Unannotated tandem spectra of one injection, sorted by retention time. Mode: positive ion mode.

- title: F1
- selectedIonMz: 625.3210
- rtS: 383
- 125.094, 2
- 171.101, 3
- 211.093, 12
- 227.127, 6
- 415.233, 2
- 437.215, 36
- 438.218, 8
- 439.219, 2
- 477.988, 2
- 540.007, 4
- 622.030, 33
- 623.034, 9
- 623.347, 3
- 625.320, 100

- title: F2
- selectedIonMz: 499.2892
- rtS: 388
- 95.083, 5
- 121.102, 6
- 123.115, 6
- 135.079, 9
- 149.093, 7
- 149.130, 5
- 163.108, 6
- 171.101, 5
- 173.131, 5
- 453.247, 100
- 454.249, 32
- 455.253, 8
- 497.296, 20
- 499.287, 29

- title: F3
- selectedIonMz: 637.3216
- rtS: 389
- 211.093, 6
- 227.127, 10
- 335.183, 6
- 393.226, 6
- 419.240, 10
- 437.217, 8
- 449.215, 12
- 450.213, 5
- 451.233, 5
- 519.291, 7
- 617.368, 5
- 634.362, 19
- 635.374, 65
- 637.323, 100

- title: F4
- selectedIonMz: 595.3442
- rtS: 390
- 211.097, 7
- 227.129, 16
- 345.180, 14
- 357.277, 11
- 407.206, 16
- 409.227, 11
- 435.272, 10
- 437.220, 7
- 455.224, 10
- 470.266, 18
- 471.265, 10
- 592.320, 15
- 592.354, 16
- 593.332, 100

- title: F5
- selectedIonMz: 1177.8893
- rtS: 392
- 339.269, 7
- 357.280, 100
- 358.283, 32
- 359.286, 4
- 375.290, 22
- 376.293, 6
- 393.300, 3
- 767.584, 3
- 785.596, 18
- 786.599, 10
- 787.603, 3

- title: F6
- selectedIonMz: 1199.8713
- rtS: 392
- 415.283, 100
- 416.286, 26
- 417.289, 4
- 433.293, 12
- 434.297, 3
- 807.577, 19
- 808.581, 10
- 809.583, 3

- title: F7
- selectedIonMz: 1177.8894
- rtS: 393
- 339.269, 6
- 357.279, 100
- 358.283, 26
- 359.286, 3
- 375.290, 18
- 376.293, 4
- 393.301, 2
- 767.584, 3
- 785.595, 13
- 786.599, 7

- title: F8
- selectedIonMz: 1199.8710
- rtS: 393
- 413.267, 3
- 415.283, 100
- 416.286, 26
- 417.289, 4
- 433.293, 13
- 434.297, 3
- 807.577, 17
- 808.580, 9
- 809.585, 3

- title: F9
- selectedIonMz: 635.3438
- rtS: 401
- 109.100, 4
- 191.105, 5
- 227.131, 6
- 249.109, 22
- 333.205, 4
- 409.217, 8
- 419.238, 5
- 447.238, 12
- 449.266, 4
- 475.230, 9
- 519.288, 4
- 632.353, 12
- 633.362, 53
- 635.345, 100

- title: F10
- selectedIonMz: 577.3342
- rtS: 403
- 125.095, 17
- 171.100, 12
- 189.111, 8
- 227.127, 22
- 245.138, 8
- 249.146, 10
- 363.216, 11
- 417.223, 8
- 435.238, 8
- 461.249, 10
- 519.290, 10
- 574.315, 10
- 575.322, 84
- 577.336, 100

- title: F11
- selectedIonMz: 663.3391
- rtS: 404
- 125.094, 2
- 171.102, 2
- 189.111, 2
- 211.095, 3
- 227.126, 4
- 249.109, 14
- 349.199, 2
- 437.216, 9
- 438.220, 2
- 475.231, 17
- 476.234, 6
- 660.384, 4
- 661.385, 9
- 663.337, 100

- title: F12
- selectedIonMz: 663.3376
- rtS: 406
- 125.095, 6
- 171.100, 4
- 191.103, 3
- 227.129, 9
- 249.109, 15
- 349.193, 3
- 409.224, 3
- 437.217, 10
- 475.229, 15
- 476.243, 3
- 647.504, 3
- 660.383, 9
- 661.399, 26
- 663.338, 100

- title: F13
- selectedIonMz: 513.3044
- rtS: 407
- 93.069, 3
- 95.082, 3
- 125.093, 4
- 131.084, 3
- 151.109, 4
- 191.104, 3
- 209.116, 3
- 269.187, 2
- 467.262, 100
- 468.265, 21
- 469.269, 4
- 510.312, 5
- 511.332, 12
- 513.302, 18

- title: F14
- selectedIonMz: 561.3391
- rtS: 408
- 189.113, 5
- 193.117, 4
- 227.129, 7
- 245.139, 5
- 363.211, 6
- 401.230, 5
- 403.243, 4
- 419.238, 6
- 421.250, 6
- 445.251, 5
- 447.271, 6
- 503.299, 5
- 559.325, 50
- 561.339, 100

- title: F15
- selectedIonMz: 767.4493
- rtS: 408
- 125.094, 4
- 151.073, 4
- 171.100, 6
- 211.094, 5
- 227.126, 10
- 353.229, 5
- 437.216, 5
- 455.224, 3
- 579.349, 12
- 580.348, 5
- 581.323, 4
- 764.435, 13
- 765.440, 39
- 767.456, 100

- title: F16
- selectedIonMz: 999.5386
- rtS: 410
- 209.120, 3
- 227.129, 4
- 520.344, 6
- 545.308, 4
- 549.334, 3
- 577.334, 5
- 579.304, 3
- 935.538, 52
- 936.547, 25
- 937.547, 14
- 995.548, 6
- 996.542, 8
- 997.544, 14
- 999.538, 100

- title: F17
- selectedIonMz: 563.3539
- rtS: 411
- 125.094, 7
- 227.126, 3
- 249.146, 4
- 305.170, 4
- 419.237, 4
- 445.262, 4
- 447.271, 7
- 503.296, 4
- 505.316, 4
- 543.330, 4
- 545.346, 4
- 560.329, 8
- 561.338, 98
- 563.352, 100

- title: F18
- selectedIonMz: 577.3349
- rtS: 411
- 109.100, 6
- 125.094, 7
- 227.126, 8
- 314.277, 7
- 335.188, 6
- 419.240, 12
- 459.234, 7
- 461.255, 6
- 517.277, 7
- 561.344, 6
- 574.307, 12
- 574.340, 10
- 575.320, 91
- 577.336, 100

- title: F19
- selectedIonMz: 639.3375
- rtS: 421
- 211.093, 5
- 225.110, 4
- 227.127, 4
- 331.187, 5
- 423.198, 6
- 437.214, 8
- 449.250, 6
- 451.229, 19
- 452.234, 4
- 453.238, 3
- 465.249, 7
- 636.375, 7
- 637.358, 30
- 639.336, 100

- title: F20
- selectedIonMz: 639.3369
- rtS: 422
- 125.095, 5
- 197.078, 3
- 211.093, 4
- 227.128, 6
- 239.124, 6
- 423.200, 10
- 437.216, 3
- 449.252, 4
- 451.231, 11
- 452.242, 3
- 465.246, 13
- 636.376, 5
- 637.358, 24
- 639.337, 100

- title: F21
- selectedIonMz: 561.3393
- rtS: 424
- 125.095, 4
- 227.129, 8
- 245.139, 10
- 249.145, 5
- 333.200, 4
- 377.229, 4
- 419.239, 10
- 445.254, 6
- 447.271, 11
- 503.303, 4
- 505.313, 8
- 558.313, 5
- 559.326, 53
- 561.341, 100

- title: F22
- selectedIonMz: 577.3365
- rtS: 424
- 125.096, 8
- 133.099, 7
- 171.102, 8
- 189.112, 6
- 193.118, 6
- 227.128, 12
- 249.145, 8
- 275.125, 16
- 361.194, 7
- 363.212, 8
- 419.245, 7
- 574.350, 10
- 575.321, 71
- 577.336, 100

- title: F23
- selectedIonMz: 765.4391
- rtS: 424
- 211.093, 8
- 227.129, 10
- 437.217, 8
- 438.217, 5
- 577.305, 8
- 577.334, 8
- 579.350, 9
- 580.350, 5
- 581.332, 5
- 747.421, 5
- 761.456, 4
- 762.439, 18
- 763.428, 55
- 765.436, 100

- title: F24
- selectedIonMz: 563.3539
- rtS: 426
- 123.042, 5
- 227.126, 5
- 245.139, 5
- 345.201, 7
- 419.238, 5
- 421.249, 6
- 445.257, 5
- 447.272, 14
- 448.275, 5
- 503.298, 5
- 505.317, 7
- 560.329, 11
- 561.340, 85
- 563.355, 100

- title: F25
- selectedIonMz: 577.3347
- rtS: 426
- 95.084, 7
- 125.094, 9
- 165.087, 8
- 171.099, 10
- 193.120, 8
- 227.128, 10
- 275.125, 13
- 361.198, 11
- 363.217, 8
- 461.254, 9
- 574.352, 13
- 575.322, 71
- 575.352, 59
- 577.336, 100

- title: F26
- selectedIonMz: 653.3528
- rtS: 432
- 125.094, 2
- 211.094, 5
- 227.128, 4
- 239.124, 8
- 437.216, 10
- 438.217, 3
- 443.264, 1
- 465.247, 19
- 466.250, 6
- 467.257, 1
- 609.325, 2
- 650.396, 3
- 651.395, 7
- 653.352, 100

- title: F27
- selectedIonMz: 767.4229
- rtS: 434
- 171.100, 4
- 227.126, 7
- 353.198, 4
- 437.216, 9
- 438.218, 3
- 577.342, 4
- 579.315, 8
- 580.320, 3
- 747.387, 3
- 763.467, 4
- 764.445, 20
- 765.412, 40
- 765.437, 39
- 767.423, 100

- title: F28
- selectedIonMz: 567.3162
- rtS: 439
- 125.094, 7
- 153.089, 5
- 165.089, 6
- 211.092, 12
- 227.125, 7
- 245.150, 5
- 293.207, 5
- 359.290, 5
- 379.209, 24
- 393.220, 6
- 437.214, 7
- 564.360, 28
- 565.369, 100
- 567.316, 96

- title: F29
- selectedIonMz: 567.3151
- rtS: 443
- 125.093, 3
- 197.078, 5
- 211.092, 7
- 213.108, 3
- 227.124, 3
- 357.229, 3
- 371.244, 3
- 379.208, 12
- 393.226, 11
- 423.200, 11
- 424.198, 3
- 564.359, 15
- 565.368, 47
- 567.316, 100

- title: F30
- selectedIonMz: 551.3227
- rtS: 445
- 135.080, 10
- 151.073, 15
- 153.093, 10
- 192.139, 15
- 193.120, 25
- 209.078, 10
- 291.195, 16
- 347.222, 10
- 451.214, 10
- 475.215, 10
- 548.357, 47
- 548.780, 15
- 549.344, 97
- 551.322, 100

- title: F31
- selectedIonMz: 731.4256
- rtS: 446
- 125.096, 14
- 171.100, 39
- 189.111, 16
- 227.128, 60
- 245.136, 22
- 397.227, 32
- 415.233, 28
- 435.268, 19
- 567.317, 14
- 727.939, 94
- 728.439, 100
- 728.946, 20
- 729.415, 72
- 731.429, 94

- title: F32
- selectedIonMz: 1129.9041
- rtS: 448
- 149.131, 3
- 163.147, 2
- 169.121, 2
- 195.137, 3
- 209.153, 2
- 223.169, 2
- 249.184, 3
- 263.200, 3
- 323.273, 5
- 341.284, 14
- 342.287, 4
- 359.295, 100
- 360.298, 26
- 361.301, 3

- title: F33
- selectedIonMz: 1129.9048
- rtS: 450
- 149.131, 3
- 169.121, 3
- 177.163, 3
- 195.137, 3
- 209.153, 3
- 223.169, 3
- 249.184, 3
- 263.200, 3
- 323.273, 5
- 341.284, 14
- 342.287, 4
- 359.295, 100
- 360.298, 27
- 361.301, 3

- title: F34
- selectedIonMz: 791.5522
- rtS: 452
- 359.297, 17
- 397.244, 7
- 415.253, 48
- 416.254, 14
- 433.263, 58
- 434.266, 21
- 451.273, 100
- 452.277, 25
- 453.279, 6
- 455.312, 21
- 456.317, 7
- 788.442, 9
- 789.444, 28
- 791.550, 59

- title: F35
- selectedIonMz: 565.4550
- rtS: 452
- 107.084, 4
- 125.095, 4
- 127.075, 4
- 149.130, 4
- 163.071, 4
- 177.157, 4
- 191.106, 4
- 251.126, 5
- 349.201, 4
- 359.293, 7
- 447.238, 4
- 447.266, 4
- 562.343, 19
- 563.356, 100

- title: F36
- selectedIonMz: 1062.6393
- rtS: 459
- 227.127, 1
- 1059.566, 1
- 1059.601, 1
- 1060.590, 1
- 1062.639, 100

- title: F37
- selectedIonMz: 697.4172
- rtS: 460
- 123.042, 2
- 125.096, 6
- 127.109, 2
- 189.113, 3
- 205.121, 3
- 227.127, 5
- 377.314, 3
- 579.345, 3
- 649.354, 3
- 679.418, 3
- 694.414, 12
- 694.466, 8
- 695.411, 25
- 697.416, 100

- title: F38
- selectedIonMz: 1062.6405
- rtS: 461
- 345.238, 1
- 1059.597, 1
- 1060.569, 1
- 1060.630, 1
- 1062.640, 100

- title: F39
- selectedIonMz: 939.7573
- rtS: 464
- 339.221, 14
- 340.225, 2
- 345.238, 15
- 357.232, 29
- 358.235, 5
- 375.242, 14
- 376.245, 3
- 639.489, 100
- 640.492, 40
- 641.495, 9

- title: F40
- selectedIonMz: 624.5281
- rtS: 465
- 323.256, 100
- 324.259, 20
- 325.262, 2
- 622.031, 16

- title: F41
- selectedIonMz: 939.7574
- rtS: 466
- 339.220, 15
- 340.225, 3
- 343.222, 3
- 345.236, 14
- 357.231, 35
- 358.234, 7
- 375.243, 15
- 376.246, 3
- 637.471, 4
- 639.489, 100
- 640.492, 43
- 641.493, 10
- 936.551, 3
- 937.544, 5

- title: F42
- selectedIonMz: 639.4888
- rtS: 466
- 321.210, 22
- 322.213, 5
- 339.221, 81
- 340.223, 19
- 343.223, 7
- 355.216, 5
- 357.231, 100
- 358.235, 19
- 373.225, 4
- 375.242, 34
- 376.244, 7
- 636.406, 4
- 637.401, 17
- 639.488, 26

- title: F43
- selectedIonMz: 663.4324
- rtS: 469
- 125.094, 1
- 153.089, 1
- 193.118, 1
- 207.099, 1
- 321.242, 1
- 363.287, 3
- 367.284, 1
- 545.344, 1
- 603.354, 1
- 605.422, 4
- 606.421, 1
- 660.398, 2
- 661.406, 6
- 663.431, 100

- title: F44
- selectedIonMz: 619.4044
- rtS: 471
- 321.241, 5
- 393.971, 2
- 413.978, 2
- 415.974, 2
- 455.987, 2
- 475.994, 2
- 477.992, 4
- 540.007, 10
- 541.010, 1
- 558.017, 4
- 561.398, 5
- 562.399, 2
- 617.368, 4
- 619.405, 100

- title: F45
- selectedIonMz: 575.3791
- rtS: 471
- 81.069, 1
- 109.100, 1
- 119.082, 1
- 227.130, 1
- 249.146, 1
- 261.146, 1
- 283.273, 1
- 365.268, 1
- 367.281, 1
- 517.373, 8
- 518.376, 3
- 572.351, 1
- 573.340, 6
- 575.380, 100

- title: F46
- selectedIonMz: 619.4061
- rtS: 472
- 321.240, 36
- 322.245, 7
- 351.962, 3
- 393.968, 5
- 413.976, 3
- 455.990, 5
- 475.995, 5
- 477.992, 9
- 540.008, 35
- 558.018, 9
- 561.399, 5
- 616.368, 3
- 617.376, 11
- 619.407, 100

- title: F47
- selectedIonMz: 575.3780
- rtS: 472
- 81.069, 1
- 95.086, 2
- 123.079, 1
- 125.096, 2
- 135.115, 1
- 215.126, 1
- 249.111, 1
- 283.262, 1
- 461.278, 1
- 517.373, 7
- 518.382, 2
- 531.300, 1
- 573.346, 9
- 575.381, 100

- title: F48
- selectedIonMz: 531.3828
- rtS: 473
- 125.099, 2
- 131.083, 2
- 137.095, 2
- 171.101, 2
- 175.110, 2
- 191.102, 1
- 193.119, 2
- 213.110, 2
- 227.127, 3
- 231.122, 2
- 473.341, 4
- 528.344, 2
- 529.350, 15
- 531.385, 100

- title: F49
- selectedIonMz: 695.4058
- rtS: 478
- 171.099, 6
- 211.095, 5
- 227.128, 5
- 321.241, 17
- 343.218, 6
- 437.216, 11
- 507.294, 13
- 508.299, 6
- 578.338, 5
- 692.356, 5
- 692.407, 15
- 692.451, 11
- 693.429, 59
- 695.409, 100

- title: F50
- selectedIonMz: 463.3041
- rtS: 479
- 107.086, 3
- 119.083, 3
- 161.131, 3
- 165.090, 90
- 166.091, 10
- 193.082, 4
- 205.120, 4
- 227.061, 4
- 313.275, 3
- 321.239, 3
- 446.327, 10
- 447.328, 4
- 461.283, 13
- 463.303, 100

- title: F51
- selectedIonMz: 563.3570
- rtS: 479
- 109.102, 3
- 131.086, 3
- 207.101, 3
- 235.130, 3
- 267.119, 3
- 319.225, 7
- 375.246, 4
- 377.230, 4
- 449.287, 5
- 560.331, 4
- 560.363, 5
- 560.396, 6
- 561.343, 58
- 563.357, 100

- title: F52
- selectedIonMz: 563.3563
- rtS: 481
- 123.041, 3
- 125.095, 3
- 133.100, 3
- 155.105, 5
- 233.115, 4
- 277.170, 3
- 317.169, 7
- 319.225, 9
- 335.186, 3
- 353.272, 5
- 543.330, 3
- 560.346, 9
- 561.344, 50
- 563.358, 100

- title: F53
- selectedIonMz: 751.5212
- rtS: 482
- 95.085, 2
- 125.094, 1
- 155.105, 2
- 227.127, 2
- 323.146, 1
- 333.240, 2
- 343.223, 2
- 445.232, 2
- 453.246, 1
- 561.349, 2
- 748.431, 5
- 748.470, 6
- 749.456, 22
- 751.519, 100

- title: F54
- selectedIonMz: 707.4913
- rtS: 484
- 123.118, 1
- 125.095, 1
- 227.129, 1
- 245.140, 1
- 317.175, 1
- 335.181, 1
- 335.221, 1
- 519.323, 1
- 547.361, 1
- 563.357, 1
- 704.360, 1
- 704.439, 4
- 705.424, 14
- 707.492, 100

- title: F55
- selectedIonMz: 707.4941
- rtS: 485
- 193.119, 2
- 263.240, 2
- 353.164, 2
- 393.227, 2
- 425.212, 2
- 427.216, 2
- 491.303, 2
- 519.329, 2
- 521.320, 2
- 647.399, 2
- 687.408, 2
- 704.444, 7
- 705.416, 26
- 707.494, 100

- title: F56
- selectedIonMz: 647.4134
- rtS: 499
- 95.086, 7
- 109.100, 7
- 151.114, 6
- 167.108, 5
- 349.157, 7
- 433.293, 5
- 457.336, 5
- 491.331, 10
- 529.353, 6
- 644.337, 6
- 644.382, 11
- 644.417, 15
- 645.399, 84
- 647.413, 100

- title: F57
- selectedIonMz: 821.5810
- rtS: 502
- 167.107, 5
- 227.130, 5
- 303.169, 100
- 304.173, 19
- 386.305, 29
- 387.310, 10
- 404.315, 36
- 405.317, 13
- 511.386, 16
- 529.397, 10
- 678.484, 6
- 818.545, 15
- 819.412, 23
- 819.524, 42

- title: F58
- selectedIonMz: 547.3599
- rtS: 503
- 109.103, 2
- 157.099, 2
- 165.087, 2
- 171.102, 3
- 173.132, 3
- 189.112, 2
- 227.123, 2
- 249.110, 3
- 347.235, 2
- 375.170, 3
- 509.281, 2
- 544.334, 3
- 545.348, 29
- 547.361, 100

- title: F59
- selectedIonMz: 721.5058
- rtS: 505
- 123.078, 3
- 135.078, 3
- 165.089, 2
- 207.102, 2
- 227.127, 5
- 275.201, 3
- 308.292, 6
- 349.192, 2
- 463.284, 2
- 545.347, 2
- 563.356, 2
- 718.474, 13
- 719.439, 38
- 721.508, 100

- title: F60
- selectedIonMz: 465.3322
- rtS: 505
- 123.114, 4
- 135.119, 5
- 140.069, 6
- 171.115, 4
- 179.107, 4
- 185.132, 4
- 221.077, 4
- 223.091, 4
- 236.134, 4
- 349.234, 4
- 449.221, 4
- 463.230, 5
- 463.301, 63
- 465.336, 100

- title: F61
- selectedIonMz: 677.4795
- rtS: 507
- 149.130, 2
- 173.130, 2
- 191.104, 2
- 219.097, 2
- 275.200, 2
- 305.175, 2
- 317.176, 2
- 333.171, 3
- 335.221, 2
- 350.276, 2
- 461.286, 2
- 674.431, 7
- 675.438, 25
- 677.479, 100

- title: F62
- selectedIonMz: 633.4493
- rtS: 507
- 121.100, 1
- 153.089, 1
- 165.090, 2
- 195.097, 2
- 223.128, 2
- 227.133, 1
- 317.173, 2
- 333.170, 5
- 353.228, 4
- 443.358, 1
- 599.402, 2
- 630.406, 3
- 631.418, 24
- 633.454, 100

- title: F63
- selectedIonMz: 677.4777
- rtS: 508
- 79.053, 5
- 109.099, 4
- 140.067, 4
- 149.095, 4
- 165.091, 6
- 189.127, 5
- 197.083, 4
- 227.132, 5
- 349.269, 10
- 353.268, 5
- 559.319, 4
- 674.429, 15
- 675.437, 45
- 677.478, 100

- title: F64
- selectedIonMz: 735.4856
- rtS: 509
- 123.039, 2
- 163.111, 2
- 177.092, 2
- 213.111, 2
- 227.128, 2
- 407.269, 3
- 433.216, 2
- 545.347, 2
- 547.365, 2
- 677.471, 2
- 717.455, 2
- 732.472, 9
- 733.453, 21
- 735.486, 100

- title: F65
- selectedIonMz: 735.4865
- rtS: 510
- 121.100, 3
- 125.094, 4
- 140.070, 2
- 181.084, 3
- 227.130, 2
- 267.123, 2
- 275.198, 2
- 533.330, 2
- 535.354, 3
- 677.481, 4
- 732.466, 12
- 733.357, 3
- 733.475, 38
- 735.488, 100

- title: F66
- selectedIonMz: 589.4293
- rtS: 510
- 109.100, 2
- 141.074, 2
- 176.993, 2
- 277.214, 2
- 309.167, 2
- 317.173, 11
- 411.362, 40
- 412.363, 7
- 554.381, 2
- 554.871, 4
- 586.346, 2
- 587.360, 13
- 587.552, 14
- 589.430, 100

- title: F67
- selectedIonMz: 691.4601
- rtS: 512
- 95.084, 2
- 125.097, 3
- 177.090, 2
- 294.147, 2
- 307.192, 3
- 335.227, 2
- 517.318, 2
- 519.344, 2
- 633.454, 2
- 673.425, 2
- 688.449, 8
- 688.518, 3
- 689.438, 29
- 691.460, 100

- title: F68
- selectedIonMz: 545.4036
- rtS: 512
- 95.085, 3
- 115.924, 2
- 121.099, 3
- 123.041, 2
- 125.096, 2
- 161.133, 2
- 227.124, 2
- 245.151, 2
- 305.135, 2
- 321.238, 2
- 333.246, 2
- 383.293, 6
- 543.333, 9
- 545.403, 100

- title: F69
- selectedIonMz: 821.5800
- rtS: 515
- 303.170, 44
- 386.308, 100
- 387.309, 32
- 388.314, 9
- 404.317, 75
- 405.321, 28
- 511.386, 9
- 529.401, 21
- 530.404, 15
- 678.487, 8
- 803.574, 16
- 804.570, 13
- 818.507, 16
- 819.528, 35

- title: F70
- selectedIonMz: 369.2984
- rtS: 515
- 123.040, 6
- 275.275, 7
- 308.295, 6
- 311.295, 5
- 367.191, 6
- 369.298, 100

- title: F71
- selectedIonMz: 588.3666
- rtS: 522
- 151.114, 5
- 247.036, 5
- 265.045, 7
- 277.214, 7
- 317.174, 29
- 318.172, 7
- 337.273, 7
- 427.351, 10
- 428.353, 5
- 443.250, 9
- 585.300, 5
- 585.378, 18
- 586.361, 8
- 588.367, 100

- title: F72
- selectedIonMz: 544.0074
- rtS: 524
- 89.061, 4
- 119.084, 5
- 133.087, 2
- 142.936, 3
- 144.077, 2
- 166.088, 3
- 197.076, 2
- 311.265, 2
- 377.222, 3
- 393.214, 2
- 541.359, 5
- 541.387, 6
- 542.359, 3
- 544.007, 100

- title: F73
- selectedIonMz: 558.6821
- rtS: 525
- 125.096, 5
- 126.090, 3
- 135.081, 3
- 147.115, 4
- 175.094, 3
- 175.148, 5
- 177.116, 3
- 261.114, 4
- 261.146, 11
- 334.196, 3
- 339.287, 4
- 555.401, 3
- 556.329, 3
- 558.680, 100

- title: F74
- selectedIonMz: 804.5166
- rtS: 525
- 89.061, 2
- 149.095, 1
- 209.117, 1
- 227.128, 1
- 265.146, 1
- 278.222, 1
- 297.131, 1
- 321.183, 1
- 335.258, 1
- 461.297, 1
- 491.295, 1
- 801.498, 6
- 802.519, 5
- 804.516, 100

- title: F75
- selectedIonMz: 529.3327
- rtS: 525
- 89.056, 4
- 119.083, 3
- 123.040, 2
- 135.114, 2
- 142.026, 3
- 144.077, 4
- 207.105, 2
- 233.113, 16
- 321.240, 17
- 322.249, 3
- 526.408, 3
- 527.331, 7
- 527.374, 6
- 529.331, 100

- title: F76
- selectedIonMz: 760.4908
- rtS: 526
- 89.059, 1
- 117.089, 1
- 133.085, 2
- 177.111, 1
- 757.471, 2
- 758.453, 1
- 758.479, 1
- 760.489, 100

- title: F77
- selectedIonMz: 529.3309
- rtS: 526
- 89.059, 5
- 119.082, 4
- 125.096, 4
- 133.085, 7
- 142.025, 4
- 209.082, 6
- 223.093, 4
- 233.114, 24
- 321.240, 26
- 322.244, 4
- 373.232, 4
- 377.224, 3
- 527.342, 9
- 529.333, 100

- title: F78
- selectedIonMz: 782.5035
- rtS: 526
- 133.083, 1
- 144.076, 1
- 149.098, 1
- 188.102, 1
- 247.166, 1
- 353.277, 1
- 355.262, 13
- 356.262, 2
- 357.277, 4
- 373.276, 1
- 738.468, 1
- 779.498, 4
- 780.497, 3
- 782.503, 100

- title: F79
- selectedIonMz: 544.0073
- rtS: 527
- 81.069, 7
- 95.084, 10
- 109.062, 8
- 121.102, 13
- 135.114, 8
- 142.936, 13
- 209.122, 7
- 223.093, 7
- 541.391, 22
- 542.385, 16
- 544.008, 100

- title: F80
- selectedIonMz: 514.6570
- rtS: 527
- 89.058, 8
- 97.100, 5
- 109.102, 4
- 121.100, 7
- 133.083, 4
- 135.115, 7
- 137.096, 5
- 149.137, 4
- 167.110, 5
- 169.085, 4
- 195.099, 5
- 497.327, 4
- 512.315, 5
- 514.656, 100

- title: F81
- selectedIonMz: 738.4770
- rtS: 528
- 133.084, 1
- 165.088, 1
- 177.112, 1
- 735.467, 2
- 736.490, 1
- 738.476, 100

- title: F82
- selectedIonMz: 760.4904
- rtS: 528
- 89.059, 1
- 121.102, 1
- 133.084, 1
- 377.211, 1
- 479.270, 1
- 485.356, 1
- 757.488, 2
- 758.488, 2
- 760.489, 100

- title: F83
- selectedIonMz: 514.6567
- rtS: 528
- 93.070, 5
- 107.084, 7
- 133.097, 5
- 142.025, 6
- 181.083, 7
- 311.302, 5
- 321.237, 6
- 472.349, 6
- 514.653, 100

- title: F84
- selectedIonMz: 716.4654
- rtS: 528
- 133.085, 1
- 177.111, 1
- 227.129, 1
- 713.455, 1
- 714.406, 1
- 714.469, 1
- 716.463, 100

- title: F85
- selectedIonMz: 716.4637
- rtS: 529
- 89.060, 1
- 133.085, 1
- 177.111, 1
- 227.128, 1
- 713.453, 1
- 714.466, 1
- 716.463, 100

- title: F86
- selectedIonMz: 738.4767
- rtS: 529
- 166.089, 1
- 177.112, 1
- 672.432, 1
- 672.945, 1
- 694.442, 1
- 694.948, 1
- 735.468, 3
- 735.516, 4
- 736.478, 3
- 736.526, 2
- 738.477, 100

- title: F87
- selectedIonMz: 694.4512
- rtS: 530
- 89.058, 1
- 133.086, 1
- 177.111, 1
- 691.440, 1
- 692.454, 1
- 694.450, 100

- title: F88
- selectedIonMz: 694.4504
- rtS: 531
- 89.057, 1
- 133.086, 1
- 177.110, 1
- 691.475, 1
- 692.447, 1
- 692.491, 1
- 694.449, 100

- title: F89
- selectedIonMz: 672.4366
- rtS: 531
- 89.059, 1
- 133.084, 1
- 669.437, 1
- 670.438, 1
- 672.436, 100

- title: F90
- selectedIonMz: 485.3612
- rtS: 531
- 93.070, 4
- 95.086, 7
- 121.096, 4
- 123.115, 4
- 135.116, 5
- 149.096, 6
- 163.073, 7
- 245.134, 4
- 253.106, 4
- 482.362, 6
- 483.301, 5
- 483.380, 14
- 485.362, 100

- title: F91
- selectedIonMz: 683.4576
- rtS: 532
- 89.060, 4
- 133.084, 18
- 144.076, 5
- 177.108, 5
- 377.215, 6
- 650.423, 100
- 650.925, 77
- 651.426, 44
- 651.922, 12
- 652.433, 5
- 679.930, 8
- 680.436, 26
- 680.927, 13
- 681.432, 31

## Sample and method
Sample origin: Homo sapiens
MS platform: maXis
Preparation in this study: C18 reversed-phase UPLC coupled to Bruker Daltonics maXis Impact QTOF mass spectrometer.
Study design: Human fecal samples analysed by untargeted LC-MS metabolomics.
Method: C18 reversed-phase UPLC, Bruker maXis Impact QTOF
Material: feces
Dataset: ONR - Human- QTOF
